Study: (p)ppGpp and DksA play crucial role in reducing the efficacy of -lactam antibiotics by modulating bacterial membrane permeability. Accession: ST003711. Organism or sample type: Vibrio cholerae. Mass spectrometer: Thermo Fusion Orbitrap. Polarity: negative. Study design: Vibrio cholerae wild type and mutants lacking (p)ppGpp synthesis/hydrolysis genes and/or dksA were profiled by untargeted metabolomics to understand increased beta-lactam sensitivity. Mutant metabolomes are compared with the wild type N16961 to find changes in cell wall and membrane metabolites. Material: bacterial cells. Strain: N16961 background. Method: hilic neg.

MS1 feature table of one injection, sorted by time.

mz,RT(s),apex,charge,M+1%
677.0647,292,1.4e4,-,-
713.0418,292,1.3e4,-,-
625.1974,292,1.0e4,-,-
284.0918,292,9.7e3,-,-
433.9443,292,9.6e3,-,-
282.1429,292,9.6e3,-,-
492.9454,292,8.1e3,-,-
826.9461,292,7.8e3,-,-
282.0288,292,7.5e3,-,-
786.9741,292,7.4e3,-,-
611.1818,292,7.3e3,-,-
974.8108,292,7.0e3,-,-
455.9914,292,6.2e3,-,-
565.1763,293,5.5e4,-,-
150.0420,293,4.2e4,-,-
99.0086,293,3.7e4,-,-
400.1112,293,2.3e4,-,-
603.1330,293,2.1e4,-,-
338.1095,293,2.0e4,-,-
190.9519,293,1.7e4,-,-
277.8610,293,1.4e4,-,-
474.0439,293,1.3e4,-,-
279.8581,293,1.1e4,-,-
453.9942,293,1.1e4,-,-
438.0671,293,1.1e4,-,-
441.9758,293,1.0e4,-,-
788.9713,293,8.7e3,-,-
174.9779,293,6.5e3,-,-
448.0492,293,4.9e3,-,-
152.9862,295,1.1e4,-,-
228.9079,295,8.1e3,-,-
527.8794,295,7.4e3,-,-
750.0213,295,6.1e3,-,-
735.0416,295,5.5e3,-,-
679.0801,295,5.4e3,-,-
283.0818,297,4.6e4,-,-
751.0153,297,2.2e4,-,-
449.9525,297,1.5e4,-,-
898.8812,297,1.5e4,-,-
824.9490,297,1.1e4,-,-
156.0665,297,8.0e3,-,-
133.0152,297,7.5e3,-,-
366.1042,297,7.1e3,-,-
344.1829,297,7.1e3,-,-
471.9182,297,7.0e3,-,-
565.8353,297,6.6e3,-,-
136.8928,297,6.0e3,-,-
539.1514,297,5.9e3,-,-
93.0092,297,5.1e3,-,-
346.0836,297,5.1e3,-,-
583.8071,297,4.8e3,-,-
364.0877,299,1.9e4,-,-
328.0900,299,1.8e4,-,-
478.0386,299,7.4e3,-,-
378.0170,299,5.8e3,-,-
102.0276,299,5.5e3,-,-
93.0344,299,5.0e3,-,-
751.9299,301,1.4e4,-,-
640.0238,301,7.4e3,-,-
602.0680,302,4.8e4,1,19
676.0005,302,3.4e4,-,-
677.9975,302,2.2e4,-,-
566.0908,302,1.7e4,-,-
749.9330,302,1.0e4,-,-
401.0260,302,5.7e3,-,-
343.0203,304,5.4e4,-,-
602.9825,304,5.0e4,-,-
303.0020,304,4.5e4,-,-
329.0047,304,3.3e4,-,-
676.9150,304,3.3e4,-,-
678.9124,304,2.8e4,-,-
470.8356,304,2.7e4,-,-
604.9795,304,2.5e4,-,-
152.9957,304,2.0e4,-,-
452.8643,304,1.9e4,-,-
752.8448,304,1.8e4,-,-
416.9529,304,1.4e4,-,-
513.0759,304,1.4e4,-,-
327.0465,304,1.4e4,-,-
660.9410,304,1.3e4,-,-
132.9000,304,1.3e4,-,-
750.8474,304,1.3e4,-,-
171.0063,304,1.1e4,-,-
587.0086,304,1.1e4,-,-
454.8616,304,9.1e3,-,-
175.0247,304,8.6e3,-,-
402.9374,304,7.5e3,-,-
313.0309,304,7.0e3,-,-
468.8383,306,5.4e4,-,-
466.8410,306,5.2e4,-,-
173.0091,306,4.7e4,-,-
542.7710,306,3.6e4,-,-
344.9686,306,3.5e4,-,-
544.7683,306,2.4e4,-,-
376.9345,306,2.2e4,-,-
540.7737,306,2.1e4,-,-
450.8672,306,1.9e4,-,-
378.9317,306,1.8e4,-,-
526.7970,306,1.7e4,-,-
396.9030,306,1.7e4,-,-
616.7036,306,1.7e4,-,-
345.9948,306,1.4e4,-,-
304.9990,306,1.3e4,-,-
213.0171,306,1.2e4,-,-
602.7265,306,1.1e4,-,-
528.7943,306,1.1e4,-,-
674.6622,306,1.0e4,-,-
231.0276,306,1.0e4,-,-
690.6362,306,1.0e4,-,-
736.8715,306,9.2e3,-,-
826.7774,306,8.9e3,-,-
274.1412,306,8.9e3,-,-
614.7061,306,8.7e3,-,-
187.1088,306,8.2e3,-,-
243.0278,306,7.7e3,-,-
620.6984,306,7.5e3,-,-
435.2696,306,6.6e3,-,-
331.1626,306,6.0e3,-,-
279.0392,308,4.1e4,-,-
303.0504,308,2.2e4,-,-
162.8423,308,2.2e4,-,-
618.7008,308,1.6e4,-,-
274.0934,308,1.5e4,-,-
524.7997,308,1.5e4,-,-
692.6334,308,1.4e4,-,-
600.7295,308,1.4e4,-,-
302.0663,308,1.3e4,-,-
676.6596,308,9.6e3,-,-
598.7324,308,8.3e3,-,-
694.6306,308,8.1e3,-,-
766.5660,308,7.6e3,-,-
166.8348,308,7.5e3,-,-
144.0664,308,6.5e3,-,-
490.8856,308,6.4e3,-,-
157.8625,308,5.6e3,-,-
100.0402,308,5.4e3,-,-
155.0097,308,4.9e3,-,-
155.0016,310,5.4e4,-,-
96.9696,310,5.0e4,-,-
406.6296,310,2.0e4,-,-
222.9681,310,1.5e4,-,-
556.4920,310,1.5e4,-,-
363.1201,310,1.5e4,-,-
261.8926,310,1.2e4,-,-
464.5873,310,1.1e4,-,-
466.5850,310,1.1e4,-,-
208.9346,310,1.1e4,-,-
554.4949,310,1.0e4,-,-
258.8192,310,6.8e3,-,-
302.7462,310,5.7e3,-,-
266.7961,310,5.3e3,-,-
334.6943,311,4.0e4,-,-
259.8163,311,3.0e4,-,-
482.5594,311,2.0e4,-,-
558.4896,311,1.1e4,-,-
219.8454,311,9.6e3,-,-
692.3782,311,9.6e3,-,-
538.5212,311,9.2e3,-,-
708.3518,311,9.0e3,-,-
300.8694,311,8.8e3,-,-
988.1085,311,8.8e3,-,-
213.8799,311,8.7e3,-,-
263.8896,311,7.8e3,-,-
221.8426,311,7.5e3,-,-
612.4545,311,7.4e3,-,-
179.8418,311,6.3e3,-,-
210.9316,311,6.3e3,-,-
202.9605,311,6.2e3,-,-
686.3872,311,6.0e3,-,-
628.4274,311,5.8e3,-,-
218.9598,311,5.1e3,-,-
764.3132,311,5.1e3,-,-
220.9711,313,3.5e4,-,-
215.0674,313,3.0e4,-,-
316.7230,313,2.9e4,-,-
232.9755,313,2.6e4,-,-
119.9468,313,2.3e4,-,-
408.6269,313,2.0e4,-,-
336.6916,313,1.8e4,-,-
480.5623,313,1.8e4,-,-
158.8466,313,1.8e4,-,-
160.8436,313,1.5e4,-,-
706.3549,313,1.3e4,-,-
410.6242,313,1.3e4,-,-
690.3813,313,1.2e4,-,-
632.4222,313,1.2e4,-,-
540.5181,313,1.2e4,-,-
688.3839,313,1.1e4,-,-
137.9178,313,9.8e3,-,-
614.4509,313,9.7e3,-,-
542.5152,313,9.3e3,-,-
468.5824,313,9.1e3,-,-
404.6325,313,9.0e3,-,-
630.4249,313,8.7e3,-,-
478.5650,313,8.6e3,-,-
230.0671,313,8.3e3,-,-
300.7490,313,7.4e3,-,-
298.1774,313,7.3e3,-,-
150.0420,313,7.1e3,-,-
177.8447,313,6.9e3,-,-
